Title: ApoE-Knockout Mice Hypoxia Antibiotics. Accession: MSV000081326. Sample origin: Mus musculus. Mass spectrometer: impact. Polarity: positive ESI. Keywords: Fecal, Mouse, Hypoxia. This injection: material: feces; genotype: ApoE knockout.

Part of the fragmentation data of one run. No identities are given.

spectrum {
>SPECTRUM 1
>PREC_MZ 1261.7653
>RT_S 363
#peak_mz|Rel. Int.
126.0546|49
138.0557|72
144.0657|60
168.0669|42
186.0768|351
187.0807|39
204.0874|746
205.0903|71
366.1400|999
367.1417|178
368.1421|21
554.5146|39
572.5214|56
573.5280|25
}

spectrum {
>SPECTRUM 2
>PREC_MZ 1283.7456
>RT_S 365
#peak_mz|Rel. Int.
185.0842|47
186.0499|38
186.0756|97
204.0873|195
206.1064|63
229.1489|32
366.1375|228
367.1447|73
368.1426|39
528.1849|37
573.5244|34
650.3488|34
704.6376|37
784.5353|34
814.4667|40
880.5250|38
919.6016|45
1283.7472|999
}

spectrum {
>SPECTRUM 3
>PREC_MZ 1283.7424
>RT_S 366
#peak_mz|Rel. Int.
126.0568|85
168.0354|37
168.0715|45
186.0769|98
204.0560|58
204.0879|227
205.0878|53
305.9668|42
366.1387|359
367.1429|129
368.1313|59
369.1408|37
388.1277|47
572.5390|62
666.4750|40
806.5582|49
919.6174|41
1283.7458|999
}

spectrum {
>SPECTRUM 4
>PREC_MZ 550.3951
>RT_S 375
#peak_mz|Rel. Int.
85.1022|48
135.1183|32
137.0951|36
165.0919|999
166.0941|169
167.0983|26
177.0847|34
184.0727|37
191.1078|29
193.2069|33
205.1232|21
219.0867|32
247.1647|31
264.2744|32
315.3060|33
373.3076|34
376.3919|24
429.3814|29
}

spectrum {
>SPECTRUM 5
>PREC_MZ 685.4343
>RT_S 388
#peak_mz|Rel. Int.
51.0651|208
86.0935|76
131.0750|76
155.1006|78
184.0747|201
261.1454|78
264.2699|80
282.2736|123
283.2819|76
354.2130|83
358.3250|83
396.3573|76
497.2864|80
552.3547|78
553.3421|107
632.8369|90
683.4108|80
685.4332|999
}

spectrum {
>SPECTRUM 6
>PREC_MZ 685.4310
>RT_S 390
#peak_mz|Rel. Int.
86.0953|72
93.0698|67
96.0461|63
165.0927|59
177.1572|69
184.0725|191
184.2075|59
218.1669|63
233.1764|76
249.1730|65
280.2833|57
282.2859|83
389.2412|69
496.2132|57
609.4000|69
640.4991|59
664.6229|85
685.4347|999
}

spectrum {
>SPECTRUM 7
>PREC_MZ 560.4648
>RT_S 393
#peak_mz|Rel. Int.
86.0953|59
111.1176|63
119.0830|82
136.9206|67
142.8961|57
149.0989|59
164.1449|63
165.0927|999
166.0695|68
166.0964|186
205.1204|78
219.1517|70
233.1562|76
259.0995|59
271.1575|57
301.2170|57
430.3961|70
476.0571|68
}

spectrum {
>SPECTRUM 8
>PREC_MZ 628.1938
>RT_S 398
#peak_mz|Rel. Int.
167.0567|261
223.0640|703
224.0642|180
225.0437|577
267.0004|208
285.0102|525
286.0111|269
299.0614|746
300.0627|332
303.0206|199
341.0178|269
355.0708|999
356.0703|512
357.0673|230
359.0287|411
360.0280|276
371.1013|227
373.0844|177
}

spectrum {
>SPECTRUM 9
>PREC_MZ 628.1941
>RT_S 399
#peak_mz|Rel. Int.
167.0532|505
223.0652|469
224.0721|300
225.0423|427
266.9993|205
268.9734|252
285.0092|530
286.0133|150
297.0791|161
299.0639|697
303.0240|142
304.0197|172
355.0698|999
356.0714|311
357.0654|203
359.0289|308
361.0339|172
374.0791|219
}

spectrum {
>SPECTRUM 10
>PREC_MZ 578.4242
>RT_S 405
#peak_mz|Rel. Int.
111.1151|50
135.1183|52
138.0764|60
165.0912|999
166.0928|248
177.0910|60
184.0699|72
197.2245|61
205.1212|73
206.1265|50
207.1112|52
250.2586|50
278.2843|75
279.1498|54
282.2798|118
282.7357|54
370.3317|50
576.4617|69
}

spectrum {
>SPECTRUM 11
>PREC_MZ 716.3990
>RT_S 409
#peak_mz|Rel. Int.
111.0429|84
119.0857|999
120.0900|144
133.0654|136
135.0822|68
171.0162|48
171.0505|57
184.0730|134
187.0454|48
197.0312|78
219.0880|49
221.1021|52
237.0965|79
251.1163|53
269.1157|49
271.1327|62
303.1810|148
304.1854|50
}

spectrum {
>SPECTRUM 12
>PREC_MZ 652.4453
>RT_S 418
#peak_mz|Rel. Int.
120.0825|22
148.0750|22
156.1144|21
159.1145|23
178.1223|59
203.1327|20
218.1546|999
219.1575|118
264.2654|21
294.2794|21
298.2142|28
369.3936|21
435.3006|652
436.3022|317
437.3094|38
632.6370|28
636.4135|23
}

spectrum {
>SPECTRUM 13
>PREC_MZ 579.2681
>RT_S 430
#peak_mz|Rel. Int.
110.1057|85
121.1038|77
133.1028|64
137.0278|60
142.9400|275
153.0937|62
164.9223|999
166.9157|115
250.2536|64
276.2805|79
313.2903|75
576.5332|50
577.4258|42
577.4633|44
}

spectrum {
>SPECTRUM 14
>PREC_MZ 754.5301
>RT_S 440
#peak_mz|Rel. Int.
95.0864|79
98.9801|83
117.0922|73
125.0027|134
146.9816|476
165.0959|65
184.0730|999
221.1374|73
234.1822|79
311.1793|77
348.8151|75
493.9762|75
506.3478|69
561.3916|75
571.4736|195
572.4680|191
695.4661|116
754.5383|93
}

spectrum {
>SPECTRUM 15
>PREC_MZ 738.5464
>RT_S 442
#peak_mz|Rel. Int.
101.0753|33
123.1217|34
164.9200|70
184.0782|36
185.0789|37
199.0916|40
210.1400|38
301.3069|34
383.2420|41
439.2408|40
469.2516|42
558.4886|34
561.4810|36
646.3893|39
654.7599|37
735.4718|34
736.5258|45
738.5501|999
}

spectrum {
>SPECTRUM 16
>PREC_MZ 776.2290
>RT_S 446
#peak_mz|Rel. Int.
167.0567|201
184.0735|90
223.0651|275
225.0438|166
281.0500|136
285.0112|180
297.0855|112
299.0616|553
300.0640|137
303.0174|107
355.0714|999
356.0709|366
357.0648|125
359.0290|282
360.0291|156
371.1024|174
373.0845|151
429.0905|123
}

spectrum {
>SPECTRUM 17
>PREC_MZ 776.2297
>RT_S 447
#peak_mz|Rel. Int.
167.0561|202
223.0641|449
225.0436|286
281.0517|141
285.0103|234
299.0617|509
300.0634|164
303.0222|97
341.0196|100
355.0707|999
356.0718|359
357.0676|203
359.0277|417
360.0274|187
361.0288|137
371.1016|280
373.0817|161
429.0857|237
}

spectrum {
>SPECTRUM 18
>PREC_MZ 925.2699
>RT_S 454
#peak_mz|Rel. Int.
223.0653|349
225.0451|191
239.0908|363
281.0543|202
285.0069|188
299.0637|530
300.0600|216
355.0674|999
356.0749|325
357.0727|188
359.0288|532
360.0295|202
361.0289|300
371.1016|644
372.1088|240
373.0820|205
429.0880|559
430.0902|202
}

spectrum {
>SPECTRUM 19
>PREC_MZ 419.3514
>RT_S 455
#peak_mz|Rel. Int.
99.0514|43
125.0611|146
126.0648|36
141.0571|246
141.0785|33
153.0549|999
154.0591|67
161.1305|43
167.0805|37
251.1769|37
287.2069|34
335.2549|42
419.3459|118
}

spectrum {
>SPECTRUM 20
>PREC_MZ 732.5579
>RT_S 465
#peak_mz|Rel. Int.
99.0812|60
105.1090|70
184.0749|999
185.0754|122
185.8849|71
216.1582|64
250.2621|77
283.2853|92
302.3052|100
453.3292|62
546.4645|70
564.3870|60
574.2462|90
594.5033|141
595.5019|158
596.5123|68
650.9492|75
730.8486|102
}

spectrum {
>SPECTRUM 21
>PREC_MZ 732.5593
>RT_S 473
#peak_mz|Rel. Int.
95.0864|75
98.0787|67
113.0930|81
126.0894|63
144.0794|83
146.9789|83
179.1083|73
184.0741|999
185.0797|136
282.2802|150
293.2149|71
300.2848|73
442.2887|65
445.9355|83
641.3872|93
703.5978|75
729.5170|65
730.4905|75
}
